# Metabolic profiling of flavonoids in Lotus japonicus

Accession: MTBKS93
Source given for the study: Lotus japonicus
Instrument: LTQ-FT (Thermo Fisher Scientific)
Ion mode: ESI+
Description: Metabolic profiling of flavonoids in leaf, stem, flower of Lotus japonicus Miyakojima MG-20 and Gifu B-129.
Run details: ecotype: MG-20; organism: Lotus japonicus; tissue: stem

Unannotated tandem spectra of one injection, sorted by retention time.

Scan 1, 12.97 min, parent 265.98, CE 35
249.06 / 1000

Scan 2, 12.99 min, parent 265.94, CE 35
249.05 / 1000

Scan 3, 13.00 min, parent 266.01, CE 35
249.05 / 1000

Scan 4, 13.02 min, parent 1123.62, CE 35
1065.62 / 1000
1066.61 / 554
1105.66 / 216
1067.67 / 168
1106.59 / 120
994.50 / 70
995.49 / 48
1107.74 / 45
1037.64 / 35
1095.61 / 33
1096.65 / 25
863.49 / 21
1038.64 / 20

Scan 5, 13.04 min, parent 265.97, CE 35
249.00 / 1000

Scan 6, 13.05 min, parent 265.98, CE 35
249.06 / 1000

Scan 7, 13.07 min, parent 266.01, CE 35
249.04 / 1000

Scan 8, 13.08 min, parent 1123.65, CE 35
1065.65 / 1000
1066.64 / 575
1105.66 / 232
1067.63 / 189
1106.65 / 149
994.60 / 53
1107.73 / 44
1095.55 / 41
995.52 / 38
1037.65 / 36
1096.66 / 31
1038.66 / 31

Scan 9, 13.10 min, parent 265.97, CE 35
249.00 / 1000

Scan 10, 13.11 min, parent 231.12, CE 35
185.13 / 1000
203.11 / 758
156.20 / 245
186.10 / 125
204.19 / 93
128.09 / 28
102.02 / 24
157.14 / 21
221.69 / 20

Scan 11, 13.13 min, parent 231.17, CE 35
185.09 / 1000
203.03 / 687
156.07 / 191
186.09 / 102
204.16 / 82
128.20 / 29

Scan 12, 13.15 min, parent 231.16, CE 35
185.13 / 1000
203.10 / 746
156.06 / 219
186.16 / 111
204.19 / 82
102.12 / 23
157.10 / 22

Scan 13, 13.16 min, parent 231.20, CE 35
185.10 / 1000
203.04 / 728
156.07 / 208
186.10 / 100
204.13 / 79
128.06 / 37

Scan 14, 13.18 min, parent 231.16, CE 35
185.07 / 1000
203.07 / 714
156.03 / 188
186.12 / 109
204.18 / 83
128.20 / 35
102.13 / 27
157.22 / 26

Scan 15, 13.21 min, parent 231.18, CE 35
185.09 / 1000
203.07 / 695
156.15 / 182
186.19 / 104
204.09 / 58
128.08 / 29
157.14 / 25

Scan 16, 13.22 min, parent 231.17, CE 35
185.11 / 1000
203.11 / 739
156.19 / 213
186.13 / 105
204.20 / 91
128.08 / 28
157.16 / 27
102.09 / 21

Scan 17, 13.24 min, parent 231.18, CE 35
185.14 / 1000
203.09 / 749
156.12 / 195
186.14 / 110
204.09 / 89
102.07 / 25

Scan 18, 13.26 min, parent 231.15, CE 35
185.07 / 1000
203.03 / 748
156.05 / 210
186.21 / 100
204.13 / 84
128.19 / 40
102.15 / 26
157.16 / 23

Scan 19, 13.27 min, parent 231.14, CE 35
185.14 / 1000
203.04 / 693
156.12 / 219
186.26 / 91
204.12 / 81
128.19 / 27

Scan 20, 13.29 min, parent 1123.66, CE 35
1065.60 / 1000
1066.60 / 575
1105.63 / 255
1067.69 / 176
1106.62 / 136
994.63 / 67
1107.76 / 52
1037.65 / 40
995.58 / 39
1095.66 / 37
863.56 / 21

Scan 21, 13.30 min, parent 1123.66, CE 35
1065.59 / 1000
1066.63 / 666
1105.60 / 240
1067.71 / 179
1106.63 / 139
994.57 / 66
995.56 / 54
1107.66 / 52
1037.59 / 39
1095.60 / 33
1096.68 / 29
1038.66 / 25

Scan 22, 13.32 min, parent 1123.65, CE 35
1065.58 / 1000
1066.60 / 619
1105.65 / 218
1067.63 / 194
1106.67 / 145
994.58 / 74
1107.77 / 54
995.57 / 52
1037.60 / 43
1095.69 / 29
863.41 / 28
1038.69 / 23
1096.73 / 20

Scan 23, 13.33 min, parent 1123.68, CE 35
1065.64 / 1000
1066.61 / 578
1105.62 / 246
1067.60 / 203
1106.61 / 146
994.56 / 85
1107.72 / 49
1095.54 / 47
995.72 / 41
1037.54 / 36
863.53 / 28
1096.62 / 24

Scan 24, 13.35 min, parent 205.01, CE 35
188.00 / 1000
176.82 / 24

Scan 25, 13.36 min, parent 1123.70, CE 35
1065.58 / 1000
1066.59 / 581
1105.69 / 275
1067.65 / 193
1106.72 / 124
994.60 / 74
1107.76 / 44
863.50 / 42
995.64 / 42
1037.63 / 40
1095.71 / 33
1038.69 / 26

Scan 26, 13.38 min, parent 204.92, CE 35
188.06 / 1000

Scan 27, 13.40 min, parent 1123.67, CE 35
1065.62 / 1000
1066.67 / 567
1105.64 / 205
1067.71 / 169
1106.69 / 116
994.57 / 59
1107.75 / 54
995.55 / 47
1095.61 / 38
1038.73 / 32
1037.64 / 21

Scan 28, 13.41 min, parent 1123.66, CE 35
1065.55 / 1000
1066.62 / 632
1105.69 / 252
1067.63 / 192
1106.69 / 155
994.61 / 75
1107.76 / 48
995.66 / 42
1037.61 / 42
863.39 / 34
1095.65 / 30
1096.61 / 29
1038.62 / 28

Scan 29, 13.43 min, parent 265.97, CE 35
249.04 / 1000
168.07 / 68
192.09 / 42
190.33 / 39
194.94 / 36
191.13 / 27
184.11 / 20
109.09 / 20

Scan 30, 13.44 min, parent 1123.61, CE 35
1065.60 / 1000
1066.63 / 641
1105.65 / 253
1067.71 / 182
1106.63 / 158
994.61 / 93
995.65 / 57
1107.61 / 53
1095.58 / 36
1037.63 / 32
898.67 / 24

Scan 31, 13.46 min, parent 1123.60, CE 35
1065.62 / 1000
1066.64 / 709
1105.65 / 270
1067.69 / 188
1106.67 / 158
994.62 / 79
1107.73 / 60
1038.65 / 39
995.62 / 35
863.59 / 30
1037.66 / 27
1095.68 / 27
898.62 / 21

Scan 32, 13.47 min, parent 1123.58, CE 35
1065.59 / 1000
1066.65 / 600
1105.68 / 236
1067.62 / 163
1106.66 / 145
994.58 / 87
1107.77 / 53
995.55 / 52
1095.63 / 40
1037.64 / 33
1038.70 / 29
863.51 / 24
898.60 / 23

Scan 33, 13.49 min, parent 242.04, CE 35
168.04 / 1000
148.95 / 103
103.02 / 86
169.04 / 29

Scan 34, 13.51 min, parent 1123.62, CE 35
1065.59 / 1000
1066.67 / 620
1105.67 / 216
1067.62 / 194
1106.70 / 163
994.45 / 77
1107.72 / 55
995.53 / 54
1095.66 / 40
1037.53 / 31
863.65 / 27
1096.68 / 23
898.62 / 21
1038.72 / 21

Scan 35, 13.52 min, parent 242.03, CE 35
168.05 / 1000
149.00 / 104
103.02 / 82
169.09 / 34

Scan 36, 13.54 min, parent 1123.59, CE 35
1065.64 / 1000
1066.65 / 634
1105.64 / 258
1067.63 / 180
1106.66 / 153
994.57 / 83
1107.68 / 49
995.59 / 47
1037.62 / 37
1095.71 / 35
1038.58 / 26

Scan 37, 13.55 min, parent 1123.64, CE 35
1065.63 / 1000
1066.66 / 587
1105.62 / 273
1067.64 / 183
1106.68 / 145
994.55 / 73
1107.77 / 53
995.55 / 37
1037.58 / 34
1095.56 / 33
863.54 / 31
1038.58 / 30
1096.62 / 22

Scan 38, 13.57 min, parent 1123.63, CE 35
1065.61 / 1000
1066.64 / 603
1105.66 / 234
1067.69 / 194
1106.67 / 138
994.58 / 70
1107.79 / 52
1095.68 / 41
995.58 / 40
1037.62 / 30
863.46 / 29
1038.58 / 24
1096.64 / 22

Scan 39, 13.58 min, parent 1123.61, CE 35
1065.65 / 1000
1066.62 / 605
1105.66 / 239
1067.71 / 220
1106.65 / 163
994.65 / 80
1107.59 / 55
995.62 / 47
1037.66 / 38
1038.62 / 36
1095.60 / 36
1096.58 / 22
863.51 / 21

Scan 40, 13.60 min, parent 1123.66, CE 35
1065.61 / 1000
1066.65 / 652
1105.66 / 256
1067.64 / 185
1106.71 / 156
994.60 / 71
995.58 / 51
1095.63 / 43
1107.74 / 40
1037.60 / 33
1096.68 / 31
1038.61 / 27
863.46 / 23
898.46 / 20

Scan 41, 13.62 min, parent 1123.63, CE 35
1065.59 / 1000
1066.62 / 633
1105.65 / 234
1067.62 / 206
1106.66 / 172
994.60 / 72
1107.74 / 54
995.60 / 47
1096.60 / 35
1095.61 / 30
1037.67 / 29
1038.62 / 27
863.57 / 27

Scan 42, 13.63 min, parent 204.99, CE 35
187.96 / 1000

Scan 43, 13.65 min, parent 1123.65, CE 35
1065.66 / 1000
1066.61 / 583
1105.64 / 247
1067.61 / 205
1106.63 / 147
994.67 / 86
1107.69 / 57
995.64 / 53
1037.67 / 35
1095.60 / 31
863.58 / 26
1038.56 / 26

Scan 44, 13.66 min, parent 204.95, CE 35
188.02 / 1000

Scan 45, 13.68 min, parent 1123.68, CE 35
1065.62 / 1000
1066.60 / 689
1105.64 / 253
1067.69 / 195
1106.64 / 174
994.65 / 75
1107.73 / 58
1037.62 / 41
995.62 / 35
1038.65 / 33
1096.64 / 27
1095.62 / 26
863.45 / 24
996.66 / 21

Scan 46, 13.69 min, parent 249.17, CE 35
173.04 / 1000
115.00 / 308
117.07 / 117
230.93 / 65
174.21 / 54
101.08 / 50
175.06 / 48

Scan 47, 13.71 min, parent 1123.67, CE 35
1065.61 / 1000
1066.57 / 635
1067.68 / 233
1105.61 / 220
1106.60 / 171
994.61 / 97
1107.78 / 56
995.63 / 48
1095.69 / 40
1038.65 / 39
1037.59 / 34
863.56 / 30
1096.66 / 25
996.69 / 20

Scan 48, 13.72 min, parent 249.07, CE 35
173.01 / 1000
114.95 / 368
117.14 / 114
175.04 / 77
101.03 / 66
231.08 / 50
174.12 / 45
116.36 / 24

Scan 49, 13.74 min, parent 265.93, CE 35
249.13 / 1000
168.06 / 27
190.41 / 24
184.00 / 22

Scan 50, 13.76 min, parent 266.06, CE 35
249.20 / 1000
248.58 / 109
184.14 / 24
167.97 / 22

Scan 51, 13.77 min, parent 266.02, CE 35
249.12 / 1000
223.94 / 35
168.06 / 24
184.05 / 21

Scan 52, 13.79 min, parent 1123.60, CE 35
1065.57 / 1000
1066.66 / 703
1105.59 / 245
1067.67 / 191
1106.68 / 138
994.60 / 74
1107.69 / 61
1095.51 / 42
995.64 / 41
863.46 / 32
1037.62 / 31
1096.68 / 31
1038.57 / 26

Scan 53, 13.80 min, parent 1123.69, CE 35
1065.61 / 1000
1066.65 / 576
1105.60 / 225
1067.63 / 205
1106.65 / 135
994.57 / 63
1107.67 / 51
995.58 / 44
1037.66 / 38
1095.70 / 28
863.52 / 24

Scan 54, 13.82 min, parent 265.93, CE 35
249.14 / 1000
223.97 / 43
184.06 / 26

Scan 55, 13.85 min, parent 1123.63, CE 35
1065.59 / 1000
1066.60 / 662
1105.61 / 255
1067.61 / 190
1106.64 / 146
994.65 / 73
1107.59 / 51
995.63 / 39
1037.61 / 37
1095.62 / 34
1096.56 / 26
1038.60 / 26
863.63 / 22

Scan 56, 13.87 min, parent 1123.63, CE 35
1065.63 / 1000
1066.63 / 555
1105.65 / 224
1067.65 / 175
1106.64 / 153
994.59 / 58
1107.69 / 53
995.63 / 42
1037.67 / 41
1095.75 / 32
863.43 / 27
1038.57 / 22
898.54 / 21

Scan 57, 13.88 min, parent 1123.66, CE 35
1065.57 / 1000
1066.62 / 652
1105.63 / 228
1067.69 / 173
1106.68 / 172
994.53 / 81
1107.61 / 68
995.54 / 34
1037.66 / 31
1095.68 / 30
1038.53 / 30
1096.62 / 28
863.41 / 26

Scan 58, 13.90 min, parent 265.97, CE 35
249.17 / 1000
224.03 / 39
184.05 / 23

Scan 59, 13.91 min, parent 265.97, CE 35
249.06 / 1000
223.97 / 25

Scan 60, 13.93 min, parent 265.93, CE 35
249.03 / 1000
224.03 / 25

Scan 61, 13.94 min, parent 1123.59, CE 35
1065.59 / 1000
1066.63 / 648
1105.63 / 241
1067.64 / 177
1106.70 / 141
994.56 / 72
1107.81 / 39
995.58 / 37
1037.59 / 34
1038.55 / 31
1095.68 / 28
863.55 / 26

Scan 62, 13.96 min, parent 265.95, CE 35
249.04 / 1000

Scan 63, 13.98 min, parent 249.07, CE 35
173.00 / 1000
114.96 / 282
117.09 / 110
100.97 / 62
175.01 / 62
174.12 / 58
231.20 / 53
132.98 / 22

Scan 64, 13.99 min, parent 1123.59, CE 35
1065.64 / 1000
1066.67 / 606
1105.66 / 249
1067.68 / 202
1106.67 / 158
994.69 / 65
1107.69 / 50
1037.63 / 44
995.55 / 41
1095.57 / 30
1096.66 / 22
863.44 / 22
1061.66 / 22

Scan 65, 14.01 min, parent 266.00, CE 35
249.09 / 1000
184.04 / 23

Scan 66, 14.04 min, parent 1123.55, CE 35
1065.62 / 1000
1066.61 / 586
1105.63 / 218
1106.69 / 194
1067.66 / 155
994.53 / 76
995.47 / 51
1107.73 / 42
1095.63 / 38
1037.59 / 33
863.49 / 24
1096.60 / 23
1038.58 / 21

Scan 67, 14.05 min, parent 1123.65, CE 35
1065.63 / 1000
1066.64 / 656
1105.66 / 260
1067.71 / 199
1106.66 / 163
994.54 / 71
1107.79 / 51
995.54 / 39
1037.74 / 32
1095.64 / 31
1096.61 / 23
863.53 / 22
1038.70 / 21

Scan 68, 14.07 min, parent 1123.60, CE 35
1065.67 / 1000
1066.64 / 595
1105.67 / 236
1067.70 / 186
1106.67 / 154
994.59 / 73
1095.65 / 39
995.64 / 38
1037.67 / 32
1038.60 / 31
1107.75 / 31
863.50 / 26
1096.62 / 22

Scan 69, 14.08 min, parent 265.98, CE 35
249.05 / 1000
184.07 / 21

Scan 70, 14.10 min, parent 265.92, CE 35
249.06 / 1000
184.02 / 22

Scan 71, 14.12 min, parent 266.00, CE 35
249.04 / 1000

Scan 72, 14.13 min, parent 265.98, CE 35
249.02 / 1000
219.96 / 27

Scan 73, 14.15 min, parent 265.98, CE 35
249.06 / 1000

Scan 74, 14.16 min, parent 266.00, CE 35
249.04 / 1000
220.01 / 30
184.10 / 22
